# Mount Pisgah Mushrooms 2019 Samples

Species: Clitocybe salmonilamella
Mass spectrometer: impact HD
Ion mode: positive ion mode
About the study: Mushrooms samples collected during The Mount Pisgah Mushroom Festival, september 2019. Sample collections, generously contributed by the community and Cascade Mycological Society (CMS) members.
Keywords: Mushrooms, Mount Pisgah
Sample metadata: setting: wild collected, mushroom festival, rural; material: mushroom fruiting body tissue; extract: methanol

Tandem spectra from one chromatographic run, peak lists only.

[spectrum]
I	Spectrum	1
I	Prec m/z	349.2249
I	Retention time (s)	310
# M/Z	int
95.055	3.8
97.073	2.8
99.054	2.0
105.043	5.3
107.058	6.8
109.035	2.4
109.074	3.2
119.061	5.3
133.075	2.4
145.076	2.1
147.058	1.8
147.095	3.0
150.977	1.7
151.089	3.1
159.092	3.6
161.108	1.7
165.031	11.7
165.069	2.1
171.097	5.0
177.106	4.1
177.143	1.9
201.106	2.5
209.097	2.1
211.128	2.2
223.113	10.2
249.133	2.6
257.173	2.5
279.219	1.8
280.214	2.0
291.219	2.0
319.123	2.1
319.221	3.4
333.161	2.6
346.197	10.3
347.203	43.1
349.224	100.0

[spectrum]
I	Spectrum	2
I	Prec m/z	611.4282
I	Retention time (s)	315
# M/Z	int
95.057	3.1
107.057	4.0
109.073	3.1
111.051	3.3
121.074	5.0
131.059	4.1
132.076	2.9
133.077	5.4
135.091	3.8
143.061	2.9
145.077	3.7
149.109	2.6
159.094	3.4
161.109	4.9
163.087	2.6
171.092	3.1
175.125	3.4
225.141	2.7
253.182	3.7
265.179	2.7
277.203	2.9
301.203	3.8
315.183	2.8
317.197	100.0
318.201	20.9
349.226	8.2
419.324	2.8
437.331	7.5
439.154	4.0
455.347	7.0
469.348	11.2
470.351	4.7
511.377	26.3
512.378	8.2
608.392	5.0
609.355	19.2

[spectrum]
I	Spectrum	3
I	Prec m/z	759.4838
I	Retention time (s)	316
# M/Z	int
109.072	9.2
121.074	5.5
135.091	6.9
149.108	9.2
154.987	7.5
155.083	8.7
159.093	5.1
161.109	6.5
163.125	5.3
184.053	15.6
229.126	21.5
243.194	11.2
259.190	4.9
261.206	24.4
262.210	4.8
277.202	18.8
309.098	5.0
317.234	15.8
335.249	8.9
339.279	16.7
351.243	10.3
423.268	5.4
437.335	6.7
489.353	100.0
490.357	35.1
491.360	6.8
511.375	28.0
512.379	10.2
529.385	12.7
530.389	4.8
543.402	37.0
544.406	14.5
609.355	19.5
610.358	7.5
611.466	46.0
612.469	22.5

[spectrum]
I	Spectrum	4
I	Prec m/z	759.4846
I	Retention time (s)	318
# M/Z	int
107.057	4.3
109.073	7.7
121.073	5.2
135.091	8.0
147.092	4.6
149.108	7.7
154.987	5.4
155.083	8.1
159.093	5.3
161.110	6.3
163.126	4.3
184.052	22.9
229.126	18.5
243.194	10.4
259.189	4.4
261.207	20.1
277.202	20.6
317.197	9.3
317.236	14.0
335.247	6.4
351.242	9.9
437.335	5.3
489.353	100.0
490.356	34.2
491.360	7.6
505.349	5.0
511.374	19.7
512.379	8.3
529.386	12.1
543.402	32.1
544.406	11.2
609.354	16.6
610.359	6.9
611.467	47.3
612.470	22.6
613.472	5.3

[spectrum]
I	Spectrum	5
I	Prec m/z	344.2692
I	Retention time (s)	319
# M/Z	int
79.021	22.8
81.001	49.5
81.038	31.1
91.024	25.9
93.038	34.8
95.018	29.1
95.053	37.6
97.070	35.3
105.039	39.3
107.057	29.2
109.072	45.5
117.041	16.1
119.058	48.6
121.074	35.1
125.069	23.8
133.073	18.0
135.057	19.6
135.092	36.2
139.086	20.0
143.059	26.2
147.091	23.9
149.071	24.4
151.089	17.3
155.083	25.7
157.078	16.8
161.074	24.4
161.109	22.5
165.105	25.0
175.127	17.9
179.085	100.0
180.088	16.5
193.102	31.7
211.114	43.9
259.191	21.0
277.204	33.8
293.197	16.5

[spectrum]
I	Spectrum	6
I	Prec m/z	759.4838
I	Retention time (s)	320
# M/Z	int
109.072	7.5
121.074	4.4
135.092	4.1
147.093	3.6
149.109	6.4
154.987	5.6
155.083	8.4
159.094	3.7
161.110	4.3
184.052	16.0
229.126	20.3
243.195	9.6
259.190	3.4
261.206	19.1
277.202	15.2
278.204	3.5
293.199	3.7
309.096	4.0
317.197	3.6
317.236	12.8
335.246	7.0
351.242	9.3
423.267	5.5
467.310	5.2
489.353	100.0
490.357	34.3
491.360	7.0
505.347	3.6
511.374	10.4
512.376	4.2
529.387	6.4
543.401	12.7
544.405	5.7
609.355	7.1
611.467	35.4
612.470	15.6

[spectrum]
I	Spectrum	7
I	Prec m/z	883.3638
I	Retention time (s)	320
# M/Z	int
90.025	4.3
121.073	3.8
154.989	3.3
155.047	4.0
173.075	3.9
184.052	8.9
187.090	3.5
191.085	5.3
267.158	3.1
281.085	3.5
285.171	2.9
309.065	12.0
319.212	3.2
339.282	3.1
351.246	3.1
367.127	5.0
377.221	2.5
391.289	4.5
395.268	3.8
399.119	2.7
399.317	4.1
409.303	23.5
410.308	5.6
425.295	4.5
427.315	13.4
428.319	3.9
453.168	8.9
459.247	3.0
521.287	2.6
539.209	8.0
591.361	3.4
625.242	6.1
711.293	4.2
880.548	2.7
881.525	4.3
883.363	100.0

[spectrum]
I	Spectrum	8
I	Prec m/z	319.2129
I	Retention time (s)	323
# M/Z	int
81.039	5.6
91.022	11.7
93.039	12.1
95.055	7.0
105.040	12.5
107.056	11.2
109.073	8.1
119.057	12.7
121.038	6.8
121.074	11.9
123.088	5.8
125.071	5.6
131.059	10.7
133.075	8.8
135.090	6.0
139.052	6.2
145.077	11.0
147.055	7.5
147.091	10.0
149.071	11.3
149.108	5.8
159.093	6.9
161.071	6.0
165.069	5.7
171.095	6.6
173.108	7.1
175.091	13.0
175.126	6.4
179.084	6.5
181.080	5.5
183.099	6.1
189.107	8.5
197.111	9.3
271.194	5.5
317.198	15.3
319.212	100.0

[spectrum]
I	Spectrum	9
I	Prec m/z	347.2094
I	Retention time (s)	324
# M/Z	int
69.035	2.0
81.037	4.5
83.054	2.3
85.069	1.6
93.041	1.9
95.055	7.8
97.071	4.5
105.041	2.4
107.056	2.5
109.072	6.7
119.059	1.9
121.074	4.1
123.089	4.7
133.075	6.5
135.091	2.4
137.106	2.2
141.102	4.0
147.094	4.1
149.108	1.8
151.088	1.6
153.066	1.6
155.083	1.8
155.119	5.7
161.109	4.6
163.125	1.6
175.127	1.8
179.122	3.2
187.092	1.7
202.117	1.5
245.211	6.6
253.241	1.7
263.224	2.2
281.234	1.7
345.192	1.7
345.229	4.2
347.209	100.0

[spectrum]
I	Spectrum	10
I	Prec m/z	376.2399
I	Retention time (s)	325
# M/Z	int
69.036	7.1
95.055	7.0
107.056	8.3
124.012	90.1
155.062	7.9
157.078	50.5
159.093	6.4
169.079	6.0
179.064	6.4
181.080	7.4
182.087	6.8
183.096	9.9
193.081	12.9
194.089	7.6
195.096	33.0
196.104	7.3
197.113	15.2
207.099	15.4
208.106	18.2
209.114	47.5
210.119	14.6
211.129	20.2
219.098	6.0
220.106	6.5
221.114	19.5
222.122	15.9
223.130	39.7
224.136	8.5
234.124	24.7
235.132	68.1
236.137	23.5
237.144	7.9
249.148	92.5
250.155	100.0
251.162	58.3
252.167	10.1

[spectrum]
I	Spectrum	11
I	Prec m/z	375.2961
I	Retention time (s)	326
# M/Z	int
69.036	15.6
83.053	9.9
109.073	8.0
124.012	32.9
142.054	6.7
155.062	6.7
157.077	53.7
158.081	9.2
169.079	8.9
171.094	8.0
181.079	10.4
183.097	12.1
193.081	7.9
195.096	32.9
196.101	9.6
197.112	16.3
207.098	17.7
208.105	23.7
209.113	37.4
210.118	8.5
211.129	19.9
219.102	9.1
221.115	23.5
222.122	12.0
223.131	44.2
224.134	9.0
234.123	22.4
235.131	73.3
236.136	24.5
248.139	9.4
249.148	81.0
250.155	92.1
251.163	45.1
252.167	10.8
263.166	7.7
375.296	100.0

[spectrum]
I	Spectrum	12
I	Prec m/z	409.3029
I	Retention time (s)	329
# M/Z	int
95.055	30.2
107.056	35.5
131.059	74.7
133.075	37.3
143.060	52.4
145.077	67.9
147.092	40.0
155.063	40.5
157.078	65.0
159.093	48.6
169.078	53.3
171.095	46.7
173.110	30.0
181.080	43.0
183.096	99.4
185.111	61.2
195.097	78.9
197.112	100.0
199.128	53.0
209.114	46.1
211.129	59.2
221.114	40.4
223.130	59.3
225.110	36.0
235.132	51.6
237.147	76.3
238.154	41.0
239.162	48.4
248.138	30.1
249.147	36.2
265.143	36.0
267.159	45.6
363.295	65.0
381.307	43.3
391.292	87.2
409.302	99.3

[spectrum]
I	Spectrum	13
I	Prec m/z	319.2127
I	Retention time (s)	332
# M/Z	int
79.022	13.5
81.038	9.9
91.023	9.3
93.038	10.0
97.035	6.8
107.057	8.3
109.073	9.5
115.026	7.0
119.058	9.3
121.073	10.2
131.059	15.1
133.075	10.7
143.061	8.2
145.077	6.3
147.055	14.6
147.093	13.1
149.072	8.3
155.061	9.3
157.077	13.3
159.057	8.7
159.092	7.4
161.074	9.9
171.094	8.4
173.075	24.1
175.093	8.4
187.089	7.5
187.128	8.7
191.086	16.4
225.145	7.7
243.158	61.1
244.163	7.5
253.178	11.6
255.193	8.9
271.192	8.7
317.200	25.3
319.211	100.0

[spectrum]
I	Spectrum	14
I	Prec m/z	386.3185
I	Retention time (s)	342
# M/Z	int
69.036	16.1
71.052	2.5
81.038	3.8
83.053	50.5
85.070	5.0
93.039	4.6
95.056	7.4
97.071	54.9
98.075	5.1
102.025	40.1
104.041	100.0
105.044	6.1
107.056	7.0
109.072	5.4
111.088	22.6
112.091	2.5
121.073	7.8
123.091	2.3
125.106	6.5
135.091	4.9
149.108	4.4
151.123	3.5
163.125	10.3
167.120	4.1
177.143	4.1
181.137	10.0
182.172	2.3
184.147	6.5
191.159	2.7
195.155	2.7
247.226	16.0
265.238	20.5
266.243	4.5
308.285	2.5
342.271	14.5
368.307	8.2

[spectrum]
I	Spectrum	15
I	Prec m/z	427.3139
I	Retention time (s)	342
# M/Z	int
83.053	37.0
95.055	34.5
105.040	52.3
107.057	54.2
121.074	34.8
131.059	36.3
133.076	61.6
143.062	39.7
145.077	66.7
147.093	49.9
157.077	44.7
159.093	52.6
161.071	51.2
171.094	40.5
173.074	51.9
175.090	41.1
183.095	36.5
185.111	38.2
187.090	37.7
197.112	55.4
199.128	34.0
213.108	35.0
223.131	40.1
227.126	57.5
227.163	35.6
237.147	41.6
239.127	35.8
255.159	100.0
256.164	38.3
267.159	41.6
273.169	35.8
283.158	45.2
285.170	35.4
391.293	40.9
425.297	83.8
427.313	55.8

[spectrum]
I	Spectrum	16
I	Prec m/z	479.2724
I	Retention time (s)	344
# M/Z	int
107.057	1.2
229.067	4.1
251.032	1.5
325.204	17.6
326.205	3.4
353.199	15.6
354.202	4.3
355.210	1.4
364.168	1.8
371.211	55.1
372.215	12.8
373.218	2.1
477.260	2.3
477.297	2.0
479.273	100.0

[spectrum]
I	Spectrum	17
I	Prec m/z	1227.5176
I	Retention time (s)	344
# M/Z	int
155.047	8.4
184.052	8.1
241.089	4.7
301.201	3.2
315.184	2.1
337.266	2.3
367.127	2.2
491.366	5.9
511.304	4.0
531.397	4.3
539.212	3.0
599.505	18.5
600.510	9.7
601.502	2.5
613.481	2.4
627.461	2.4
711.289	3.3
712.282	2.4
713.428	3.7
731.423	3.2
740.516	2.2
741.537	2.8
747.432	2.4
765.424	2.9
767.462	2.2
769.459	7.8
770.470	4.5
771.463	2.9
772.444	2.4
780.552	2.4
783.451	3.1
785.422	2.8
791.444	2.4
1225.710	3.0
1225.781	2.3
1227.517	100.0

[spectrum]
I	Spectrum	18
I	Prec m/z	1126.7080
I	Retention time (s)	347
# M/Z	int
201.104	9.5
213.069	9.3
219.115	9.3
256.212	22.9
284.209	41.5
285.211	8.5
312.143	14.8
383.221	13.1
401.232	9.8
413.258	12.8
419.244	11.5
496.299	47.6
497.300	12.5
514.318	15.6
532.331	42.7
533.332	12.6
567.375	11.6
595.369	69.9
596.374	22.3
613.382	11.8
631.402	49.7
632.409	13.3
696.430	22.8
708.460	17.1
714.441	100.0
715.448	39.2
726.466	13.5
727.471	8.9
795.487	9.6
825.474	15.9
843.487	70.8
844.488	30.3
908.580	8.7
1108.695	26.7
1109.698	16.8
1126.707	75.1

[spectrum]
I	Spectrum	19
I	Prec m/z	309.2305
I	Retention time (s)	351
# M/Z	int
67.020	15.2
69.035	17.0
79.021	41.1
81.001	100.0
81.037	67.4
83.016	27.1
83.053	19.6
91.023	63.3
93.039	82.2
95.019	66.2
95.055	49.5
105.041	64.2
107.057	67.4
109.037	28.2
109.071	34.9
111.053	21.3
119.059	55.7
121.073	26.5
123.054	19.2
125.068	15.6
131.058	25.9
133.075	96.6
135.054	23.4
135.090	26.6
145.075	16.3
147.093	78.0
149.108	20.7
151.087	91.0
161.109	61.4
165.105	55.4
175.127	16.1
179.120	24.4
231.193	51.4
249.205	20.1
259.189	18.4
277.202	80.2

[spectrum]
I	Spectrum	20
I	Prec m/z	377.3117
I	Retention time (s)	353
# M/Z	int
69.036	3.0
81.037	4.3
83.053	3.4
93.039	4.7
95.055	3.6
107.057	6.4
109.072	4.2
121.074	4.6
123.091	2.8
129.042	3.3
135.091	3.3
142.053	8.3
149.108	10.2
155.062	5.0
157.078	100.0
158.081	13.0
159.093	56.0
160.097	7.1
171.094	11.2
173.110	2.7
183.096	7.4
185.111	3.8
195.097	4.0
197.113	7.2
199.129	4.4
209.114	3.3
211.130	6.9
225.146	3.8
237.147	7.8
249.147	3.1
250.157	2.8
251.164	10.3
252.171	9.6
253.178	8.3
375.296	4.7
377.311	64.4

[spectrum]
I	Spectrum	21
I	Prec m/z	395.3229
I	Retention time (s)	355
# M/Z	int
69.036	22.9
83.053	27.2
107.057	21.4
133.075	18.6
145.075	20.9
155.061	25.2
157.078	98.5
159.092	17.6
169.080	21.2
171.094	27.6
175.090	27.8
181.080	19.9
183.096	26.5
185.112	21.3
195.097	56.2
197.111	51.8
199.129	29.8
207.098	23.6
209.114	65.7
211.128	54.3
213.143	27.8
221.116	31.0
222.119	17.3
223.130	48.3
225.144	20.0
234.122	28.6
235.130	59.6
249.146	100.0
250.154	81.0
251.163	81.9
252.168	20.0
253.177	17.7
375.296	72.9
376.301	19.9
377.309	34.7
393.306	20.5

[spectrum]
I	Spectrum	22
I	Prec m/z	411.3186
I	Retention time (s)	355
# M/Z	int
69.035	34.7
95.055	40.0
107.057	36.2
131.059	34.7
133.074	39.1
143.061	43.3
145.076	80.7
155.062	37.4
157.077	59.5
159.094	47.5
171.095	38.2
173.073	45.0
181.080	37.6
183.095	52.3
185.112	47.2
195.096	98.0
197.112	78.1
199.128	49.0
209.114	49.0
211.129	40.5
223.129	61.6
237.147	79.0
238.153	59.4
239.162	37.8
247.132	35.4
249.148	47.0
255.159	33.0
265.145	41.9
267.159	59.0
283.155	36.3
285.170	40.1
363.296	96.2
381.307	60.6
391.290	87.3
409.302	100.0
411.315	34.4

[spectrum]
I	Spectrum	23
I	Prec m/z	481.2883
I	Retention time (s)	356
# M/Z	int
355.215	44.7
356.218	10.3
357.221	1.2
373.227	1.9
481.288	100.0

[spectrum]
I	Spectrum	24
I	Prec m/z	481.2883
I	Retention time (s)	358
# M/Z	int
93.039	1.3
105.040	1.4
109.071	0.9
133.078	2.8
135.092	2.4
139.085	1.1
145.077	1.0
147.056	1.4
147.093	0.9
149.078	1.0
151.089	1.4
161.074	1.0
163.090	1.1
175.094	1.4
187.091	1.6
203.125	1.5
227.112	1.0
279.141	1.2
315.184	2.3
317.198	1.2
342.196	1.1
355.214	46.1
356.217	13.5
357.221	3.2
373.228	2.4
478.303	1.2
478.329	1.0
479.308	9.8
481.289	100.0

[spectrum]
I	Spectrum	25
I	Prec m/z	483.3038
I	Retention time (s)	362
# M/Z	int
355.214	1.0
357.230	34.6
358.234	8.3
359.234	1.1
375.240	0.8
480.279	0.8
481.285	2.7
481.324	1.3
483.304	100.0

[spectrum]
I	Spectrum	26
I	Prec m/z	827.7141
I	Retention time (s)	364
# M/Z	int
83.053	2.7
97.071	5.4
102.025	7.5
104.041	83.5
105.044	4.1
111.088	5.6
125.106	3.8
130.024	2.3
139.123	3.0
184.052	2.9
275.259	5.6
293.271	28.9
294.275	6.2
311.284	3.1
364.311	2.0
382.322	3.6
396.340	79.3
397.343	21.5
398.346	3.2
414.351	100.0
415.355	27.5
416.358	4.6
436.334	10.2
437.339	2.2

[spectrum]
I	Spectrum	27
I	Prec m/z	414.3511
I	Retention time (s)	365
# M/Z	int
69.036	15.5
71.052	3.9
81.037	6.3
83.053	33.3
84.056	2.9
85.069	5.8
93.039	3.8
95.055	9.3
97.071	45.6
98.076	3.8
102.025	30.4
104.041	100.0
105.044	7.1
107.057	4.0
109.072	6.9
111.088	24.0
121.074	4.3
123.090	3.7
125.105	5.6
133.076	2.4
135.092	6.0
163.124	5.4
177.141	4.2
195.153	2.5
197.111	2.4
209.172	4.1
212.181	4.3
219.192	2.5
249.146	2.4
251.164	2.5
275.258	7.4
287.189	6.1
293.270	13.6
294.273	3.8
370.300	9.2
396.339	7.6

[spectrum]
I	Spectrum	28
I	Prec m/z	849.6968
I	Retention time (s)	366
# M/Z	int
184.052	21.8
436.334	100.0
437.338	27.6
438.341	3.8
491.367	5.2
545.417	4.7
613.483	4.8
614.487	2.5
847.559	2.5

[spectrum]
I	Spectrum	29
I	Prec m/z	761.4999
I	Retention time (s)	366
# M/Z	int
95.055	3.4
109.072	5.5
123.089	2.4
135.091	3.0
149.108	3.3
154.987	5.4
155.082	4.8
173.095	2.6
177.106	2.9
179.121	2.5
184.052	31.3
209.134	4.9
229.127	3.4
251.148	2.8
259.190	2.8
263.222	9.0
277.202	10.5
278.206	2.4
309.098	2.9
337.263	7.6
349.131	7.0
351.243	3.2
491.369	100.0
492.372	34.8
493.375	5.8
513.390	3.4
531.401	14.1
532.406	5.3
545.417	61.5
546.421	23.2
547.425	3.7
613.482	37.7
614.485	17.2
615.489	4.0
758.572	2.5
759.484	2.7

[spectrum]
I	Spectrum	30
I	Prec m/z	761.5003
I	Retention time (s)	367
# M/Z	int
81.037	2.7
95.055	4.1
109.073	7.3
123.089	3.2
135.091	2.6
149.108	5.1
151.087	2.7
154.986	5.5
155.083	6.2
159.093	2.9
173.096	3.2
177.106	3.4
179.121	3.2
184.052	30.4
209.134	5.6
229.126	3.7
251.149	3.2
259.190	2.9
263.221	9.1
277.202	11.7
309.097	3.0
337.263	8.3
349.131	5.7
351.243	2.6
491.369	100.0
492.372	33.7
493.375	5.2
513.390	3.9
531.402	12.8
532.406	5.2
545.418	57.7
546.422	22.5
547.424	4.6
613.482	37.2
614.486	17.3
615.491	3.4

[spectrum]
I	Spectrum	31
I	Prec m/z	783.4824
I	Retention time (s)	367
# M/Z	int
184.052	100.0
185.056	6.4
337.261	2.6
439.215	2.1
513.352	7.3
514.354	2.5
567.399	4.4
599.502	21.1
600.504	9.4
611.334	3.4
617.454	2.0
635.464	6.1
636.468	2.4
653.477	4.1
665.381	3.0
667.492	5.3
668.493	2.1
685.503	72.8
686.506	35.9
687.510	8.2
733.441	2.5
780.553	4.9
781.559	2.9
783.482	31.3

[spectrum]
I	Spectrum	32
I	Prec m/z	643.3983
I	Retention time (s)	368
# M/Z	int
95.054	2.4
121.074	2.1
133.077	2.8
135.092	2.3
149.106	3.6
154.987	2.6
159.094	3.7
209.135	5.4
263.222	2.6
331.213	6.7
333.229	100.0
334.232	24.2
335.236	3.7
337.263	2.9
531.403	4.7
545.416	19.7
546.423	9.0
547.418	2.5
641.433	5.6

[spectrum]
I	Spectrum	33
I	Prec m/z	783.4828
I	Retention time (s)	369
# M/Z	int
184.052	100.0
185.056	6.0
263.222	3.8
337.262	2.6
439.217	3.0
457.229	2.3
491.367	2.1
513.353	8.4
514.358	2.8
567.399	5.8
568.404	3.5
599.503	25.5
600.506	10.4
611.331	9.4
612.336	3.2
617.454	2.7
635.464	9.7
636.470	3.9
653.477	5.9
654.481	2.2
665.378	4.5
666.385	2.0
667.490	4.8
668.498	2.2
685.503	58.7
686.506	29.7
687.512	6.7
733.445	5.3
780.555	3.5
781.557	2.6
783.481	38.7

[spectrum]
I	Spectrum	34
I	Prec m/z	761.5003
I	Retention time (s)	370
# M/Z	int
81.038	2.7
95.055	2.8
109.072	8.0
133.075	2.4
135.091	3.0
149.108	3.6
154.986	6.0
155.083	7.0
159.093	2.3
161.109	3.0
184.052	38.9
185.056	2.2
209.135	3.4
229.125	6.5
245.210	3.4
259.191	2.7
263.222	9.5
277.203	10.7
309.097	3.0
337.264	8.9
338.267	2.2
349.131	2.7
351.243	3.5
491.369	100.0
492.373	35.1
493.376	5.8
513.390	3.0
531.401	8.5
532.407	3.6
545.418	37.0
546.421	15.0
547.426	2.9
613.482	32.9
614.485	14.8
615.489	2.7
758.576	2.3

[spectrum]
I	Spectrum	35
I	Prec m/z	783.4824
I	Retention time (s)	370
# M/Z	int
184.052	100.0
185.056	5.9
337.265	2.9
492.372	2.3
513.351	6.5
514.355	2.5
567.402	3.2
599.503	27.3
600.508	12.1
611.334	5.1
612.334	2.2
635.468	7.1
636.469	3.6
653.476	3.6
665.377	3.1
667.492	3.2
685.503	52.8
686.506	24.5
687.509	5.9
733.446	3.4
765.469	2.2
780.559	4.5
781.562	3.3
783.483	31.5

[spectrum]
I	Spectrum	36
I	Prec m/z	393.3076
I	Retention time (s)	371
# M/Z	int
81.038	21.5
109.072	17.1
157.077	34.6
183.095	21.9
195.098	35.0
197.113	53.6
207.097	21.7
209.113	100.0
210.119	21.5
211.129	46.1
213.109	19.4
221.114	65.8
223.129	58.2
227.125	86.2
228.128	19.1
234.124	21.1
235.132	45.5
236.135	29.5
237.142	20.5
239.127	41.0
241.142	49.0
247.130	19.1
249.148	88.1
250.156	31.5
251.165	27.9
265.146	17.1
267.160	85.4
288.172	18.0
291.198	19.6
303.202	19.2
305.217	30.4
373.280	23.1
375.296	49.3
376.296	22.1
377.308	25.9
391.289	17.0

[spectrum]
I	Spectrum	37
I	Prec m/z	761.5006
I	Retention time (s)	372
# M/Z	int
81.037	2.9
95.055	3.8
109.072	8.0
123.090	3.8
135.091	2.4
149.108	3.2
154.986	4.1
155.083	6.9
159.095	2.2
161.110	2.5
173.097	2.8
184.052	47.7
185.057	2.4
209.135	4.1
229.126	4.3
245.211	2.6
259.191	2.5
263.222	8.8
277.203	11.5
278.207	2.3
309.098	2.6
337.264	8.1
338.267	2.2
351.243	2.8
491.370	100.0
492.373	33.1
493.375	5.2
531.402	7.3
532.404	3.2
545.417	31.7
546.420	11.3
547.425	2.9
613.482	30.3
614.485	13.0
615.488	3.1
758.573	3.4

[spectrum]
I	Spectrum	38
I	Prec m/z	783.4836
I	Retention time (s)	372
# M/Z	int
184.052	100.0
185.056	4.5
263.222	2.3
337.262	2.7
350.260	2.0
513.352	5.7
567.402	2.5
599.502	23.9
600.506	9.6
611.331	2.5
635.463	5.1
636.463	2.2
653.476	2.7
665.380	2.5
667.492	3.0
685.503	42.9
686.508	18.9
687.510	4.6
733.444	2.2
780.556	3.6
783.483	21.0

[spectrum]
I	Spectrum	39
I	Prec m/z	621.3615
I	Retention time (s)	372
# M/Z	int
95.054	5.0
109.073	4.7
121.074	6.9
135.089	4.5
147.093	4.6
149.110	4.8
167.121	11.9
173.110	9.3
255.195	7.3
269.923	5.2
271.191	5.5
274.917	4.6
283.190	4.4
301.201	12.6
302.205	8.1
331.947	7.8
351.949	6.4
352.936	5.5
353.947	5.9
355.204	5.4
367.236	34.1
393.965	17.7
413.970	12.9
415.965	14.5
437.208	11.3
455.983	18.6
457.976	7.2
475.992	17.9
477.983	28.6
478.990	6.0
540.004	100.0
541.014	11.3
558.015	28.6
561.333	5.8
619.443	20.8
621.359	50.0

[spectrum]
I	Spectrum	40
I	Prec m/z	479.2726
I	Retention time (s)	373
# M/Z	int
109.072	1.1
135.091	0.9
159.094	0.6
341.201	0.7
355.214	25.0
356.219	5.9
357.224	1.1
367.239	0.6
373.226	1.0
374.228	0.7
476.320	1.1
477.329	5.5
479.272	100.0
